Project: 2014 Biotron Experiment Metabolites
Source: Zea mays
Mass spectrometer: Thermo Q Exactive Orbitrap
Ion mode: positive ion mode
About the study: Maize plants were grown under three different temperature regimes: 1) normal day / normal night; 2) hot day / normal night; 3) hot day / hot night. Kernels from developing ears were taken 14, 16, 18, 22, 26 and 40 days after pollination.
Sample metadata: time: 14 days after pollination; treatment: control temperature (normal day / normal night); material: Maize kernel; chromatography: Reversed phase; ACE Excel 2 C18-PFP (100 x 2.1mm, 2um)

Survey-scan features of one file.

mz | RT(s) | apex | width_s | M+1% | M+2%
194.0449 | 498 | 6.2e6 | 4 | 9 | -
212.0556 | 498 | 4.0e6 | 4 | 9 | -
396.0908 | 498 | 2.1e6 | 4 | 17 | 3
409.1106 | 498 | 1.9e6 | 4 | 18 | 3
492.1474 | 499 | 2.8e6 | 4 | 22 | 5
275.0733 | 499 | 4.4e6 | 5 | 24 | -
470.1657 | 499 | 2.0e6 | 5 | 22 | 5
90.5266 | 500 | 9.2e6 | 2 | - | -
146.1653 | 500 | 3.3e6 | 67 | - | -
81.5211 | 502 | 7.1e6 | 3 | - | -
90.5265 | 503 | 9.7e6 | 3 | - | -
81.5211 | 504 | 7.5e6 | 2 | - | -
102.0346 | 506 | 6.1e7 | 8 | - | -
90.5266 | 506 | 1.0e7 | 2 | - | -
94.0458 | 506 | 4.9e6 | 62 | - | -
81.5212 | 507 | 7.7e6 | 2 | - | -
90.5265 | 507 | 1.0e7 | 2 | - | -
102.0345 | 508 | 6.2e7 | 5 | - | -
90.5265 | 510 | 9.9e6 | 2 | - | -
81.5211 | 511 | 7.9e6 | 2 | - | -
102.0346 | 512 | 6.0e7 | 5 | - | -
90.5265 | 512 | 9.6e6 | 2 | - | -
81.5211 | 512 | 7.2e6 | 2 | - | -
192.0656 | 514 | 1.5e7 | 4 | 11 | -
156.5366 | 514 | 5.8e6 | 4 | 14 | -
177.0498 | 514 | 4.4e6 | 4 | 18 | -
90.5266 | 514 | 8.9e6 | 3 | - | -
81.5211 | 514 | 7.1e6 | 3 | - | -
81.5212 | 517 | 7.4e6 | 3 | - | -
102.0346 | 517 | 6.1e7 | 4 | - | -
90.5266 | 518 | 9.3e6 | 2 | - | -
81.5211 | 519 | 7.7e6 | 4 | - | -
90.5265 | 520 | 9.5e6 | 2 | 0 | -
94.0458 | 522 | 3.9e6 | 162 | - | -
90.5265 | 523 | 9.3e6 | 3 | - | -
81.5211 | 523 | 7.9e6 | 3 | - | -
102.0345 | 524 | 6.4e7 | 7 | - | -
81.5211 | 527 | 8.1e6 | 4 | - | -
111.0208 | 528 | 2.8e6 | 313 | - | -
90.5266 | 528 | 9.3e6 | 8 | - | -
147.0311 | 530 | 1.9e6 | 191 | - | -
102.0345 | 531 | 6.3e7 | 3 | - | -
90.5265 | 532 | 9.1e6 | 3 | - | -
81.5211 | 532 | 8.2e6 | 5 | - | -
90.5265 | 534 | 9.1e6 | 7 | 0 | -
163.1328 | 535 | 2.1e6 | 5 | 8 | -
185.1148 | 535 | 4.0e6 | 4 | 7 | -
110.0206 | 537 | 1.4e7 | 42 | - | -
167.0131 | 537 | 6.8e6 | 258 | - | -
81.5211 | 540 | 8.1e6 | 4 | - | -
102.0345 | 543 | 6.5e7 | 15 | - | -
81.5211 | 546 | 8.1e6 | 5 | - | -
81.5211 | 548 | 8.0e6 | 2 | - | -
102.0345 | 549 | 6.6e7 | 8 | - | -
81.5212 | 550 | 7.6e6 | 2 | - | -
90.5266 | 552 | 8.4e6 | 5 | 0 | -
81.5211 | 556 | 7.8e6 | 4 | - | -
102.0345 | 557 | 6.6e7 | 3 | - | -
110.0207 | 557 | 1.4e7 | 148 | - | -
90.5265 | 557 | 8.2e6 | 3 | - | -
81.5211 | 557 | 8.0e6 | 3 | - | -
90.5265 | 561 | 8.2e6 | 4 | - | -
81.5211 | 562 | 7.9e6 | 4 | - | -
81.5211 | 563 | 7.8e6 | 3 | - | -
90.5265 | 565 | 8.0e6 | 3 | - | -
102.5358 | 566 | 6.1e6 | 260 | - | -
102.0345 | 567 | 6.7e7 | 11 | - | -
81.5211 | 568 | 7.9e6 | 2 | - | -
90.5265 | 569 | 8.0e6 | 3 | - | -
90.5265 | 570 | 7.9e6 | 4 | - | -
81.5211 | 571 | 7.7e6 | 4 | - | -
102.0345 | 571 | 6.6e7 | 26 | - | -
81.5211 | 574 | 7.8e6 | 3 | - | -
90.5266 | 574 | 7.7e6 | 2 | - | -
233.0991 | 576 | 1.9e6 | 4 | 22 | -
81.5211 | 577 | 7.4e6 | 1 | - | -
81.5211 | 579 | 7.7e6 | 2 | - | -
90.5266 | 579 | 7.4e6 | 6 | - | -
90.5266 | 581 | 7.6e6 | 3 | 0 | -
81.5211 | 582 | 8.2e6 | 6 | - | -
90.5266 | 584 | 7.3e6 | 2 | - | -
90.5265 | 585 | 7.3e6 | 4 | - | -
81.5211 | 587 | 7.7e6 | 4 | - | -
90.5266 | 589 | 7.2e6 | 1 | - | -
81.5211 | 591 | 7.8e6 | 1 | - | -
81.5211 | 592 | 7.9e6 | 1 | - | -
81.5211 | 596 | 7.7e6 | 3 | - | -
102.0346 | 596 | 6.3e7 | 2 | - | -
81.5211 | 597 | 7.8e6 | 5 | - | -
90.5266 | 600 | 7.2e6 | 7 | - | -
102.0346 | 601 | 6.5e7 | 8 | - | -
81.5211 | 602 | 7.6e6 | 2 | - | -
90.5266 | 604 | 7.0e6 | 16 | - | -
81.5211 | 606 | 7.9e6 | 4 | - | -
102.0346 | 606 | 6.2e7 | 2 | - | -
102.0345 | 607 | 6.2e7 | 1 | - | -
102.0346 | 609 | 6.2e7 | 2 | - | -
102.0345 | 612 | 6.3e7 | 5 | - | -
81.5211 | 612 | 7.7e6 | 8 | - | -
102.0346 | 617 | 6.1e7 | 7 | - | -
326.2323 | 617 | 2.5e6 | 4 | 20 | 2
90.5266 | 618 | 6.6e6 | 11 | - | -
213.1464 | 619 | 1.9e6 | 5 | - | -
81.5211 | 621 | 7.4e6 | 5 | - | -
81.5211 | 623 | 7.5e6 | 4 | - | -
102.0346 | 625 | 6.3e7 | 20 | - | -
122.5476 | 625 | 2.0e7 | 255 | - | -
123.0492 | 625 | 2.4e6 | 238 | - | -
81.5211 | 627 | 7.1e6 | 3 | - | -
81.5211 | 629 | 7.1e6 | 2 | - | -
81.5210 | 631 | 7.1e6 | 1 | - | -
81.5211 | 641 | 7.0e6 | 4 | - | -
101.0719 | 642 | 4.2e6 | 83 | 2 | -
81.5211 | 645 | 6.9e6 | 5 | - | -
90.5266 | 645 | 5.8e6 | 2 | 0 | -
81.5211 | 649 | 6.9e6 | 4 | - | -
90.5266 | 649 | 5.6e6 | 5 | - | -
90.5266 | 652 | 5.6e6 | 3 | - | -
333.1046 | 653 | 5.1e6 | 9 | 14 | 3
90.5266 | 655 | 5.3e6 | 3 | - | -
102.0346 | 657 | 5.6e7 | 6 | - | -
81.5211 | 658 | 6.3e6 | 2 | - | -
101.0719 | 659 | 4.5e6 | 18 | 2 | -
102.0346 | 662 | 5.4e7 | 3 | - | -
90.5266 | 662 | 5.2e6 | 3 | - | -
81.5211 | 662 | 6.5e6 | 2 | - | -
102.0346 | 663 | 5.3e7 | 3 | - | -
81.5211 | 664 | 6.5e6 | 6 | - | -
90.5266 | 665 | 5.0e6 | 2 | - | -
102.0346 | 666 | 5.2e7 | 3 | - | -
101.0719 | 666 | 4.7e6 | 4 | - | -
90.5266 | 668 | 4.8e6 | 14 | - | -
102.0346 | 669 | 5.1e7 | 2 | - | -
101.0719 | 671 | 4.8e6 | 6 | - | -
102.0346 | 672 | 5.0e7 | 3 | - | -
102.0346 | 673 | 5.0e7 | 3 | - | -
101.0719 | 674 | 5.1e6 | 5 | 2 | -
81.5211 | 674 | 5.7e6 | 2 | - | -
102.0346 | 677 | 4.9e7 | 2 | - | -
102.0346 | 683 | 4.9e7 | 3 | - | -
81.5211 | 683 | 6.0e6 | 5 | - | -
90.5266 | 683 | 4.5e6 | 5 | - | -
101.0719 | 684 | 5.3e6 | 8 | - | -
102.0347 | 685 | 4.7e7 | 4 | - | -
81.5212 | 687 | 5.8e6 | 6 | - | -
101.0719 | 688 | 5.4e6 | 5 | 2 | -
90.5267 | 688 | 4.5e6 | 8 | - | -
102.0346 | 688 | 4.7e7 | 2 | - | -
102.0347 | 690 | 4.7e7 | 7 | - | -
81.5212 | 691 | 5.4e6 | 4 | - | -
101.0720 | 693 | 5.7e6 | 3 | - | -
190.0866 | 694 | 3.5e6 | 5 | 12 | -
90.5267 | 695 | 4.3e6 | 3 | - | -
101.0719 | 696 | 5.6e6 | 3 | - | -
102.0347 | 698 | 4.4e7 | 5 | - | -
81.5213 | 700 | 4.9e6 | 2 | - | -
110.0208 | 700 | 8.1e6 | 19 | - | -
90.5267 | 700 | 3.9e6 | 6 | - | -
101.0719 | 701 | 5.5e6 | 5 | - | -
81.5212 | 703 | 4.9e6 | 3 | - | -
102.0347 | 703 | 4.0e7 | 3 | - | -
101.0719 | 703 | 5.5e6 | 2 | - | -
90.5267 | 705 | 3.7e6 | 10 | - | -
102.0345 | 706 | 4.0e7 | 9 | - | -
101.0718 | 707 | 5.6e6 | 4 | - | -
81.5212 | 707 | 4.6e6 | 2 | - | -
101.0718 | 709 | 5.6e6 | 1 | - | -
101.0718 | 711 | 5.6e6 | 2 | - | -
81.5212 | 712 | 4.7e6 | 7 | - | -
90.5267 | 714 | 3.3e6 | 2 | - | -
102.0345 | 716 | 3.7e7 | 5 | - | -
101.0718 | 716 | 6.0e6 | 4 | - | -
90.5267 | 716 | 3.3e6 | 3 | - | -
81.5213 | 717 | 4.4e6 | 2 | - | -
81.5212 | 723 | 4.0e6 | 1 | - | -
102.0345 | 725 | 3.6e7 | 7 | - | -
81.5212 | 725 | 4.2e6 | 4 | - | -
101.0719 | 727 | 6.6e6 | 13 | - | -
81.5212 | 729 | 4.0e6 | 3 | - | -
101.0718 | 730 | 6.4e6 | 1 | - | -
102.0345 | 732 | 3.3e7 | 2 | - | -
101.0718 | 733 | 6.6e6 | 6 | - | -
81.5212 | 734 | 3.7e6 | 7 | - | -
102.0345 | 736 | 3.1e7 | 8 | - | -
90.5267 | 739 | 2.6e6 | 13 | - | -
102.0345 | 743 | 2.8e7 | 2 | - | -
101.0718 | 746 | 7.1e6 | 3 | - | -
102.0345 | 747 | 2.7e7 | 4 | - | -
81.5212 | 747 | 3.1e6 | 2 | - | -
81.5212 | 750 | 3.0e6 | 5 | - | -
101.0718 | 754 | 7.3e6 | 7 | - | -
101.0718 | 755 | 7.5e6 | 1 | - | -
81.5212 | 755 | 2.8e6 | 3 | - | -
90.5267 | 756 | 2.0e6 | 7 | - | -
101.0718 | 757 | 7.5e6 | 3 | - | -
101.0718 | 758 | 7.7e6 | 2 | - | -
81.5212 | 761 | 2.5e6 | 2 | - | -
200.2014 | 762 | 1.2e7 | 7 | 12 | 1
81.5212 | 762 | 2.5e6 | 6 | - | -
102.0344 | 767 | 2.2e7 | 2 | - | -
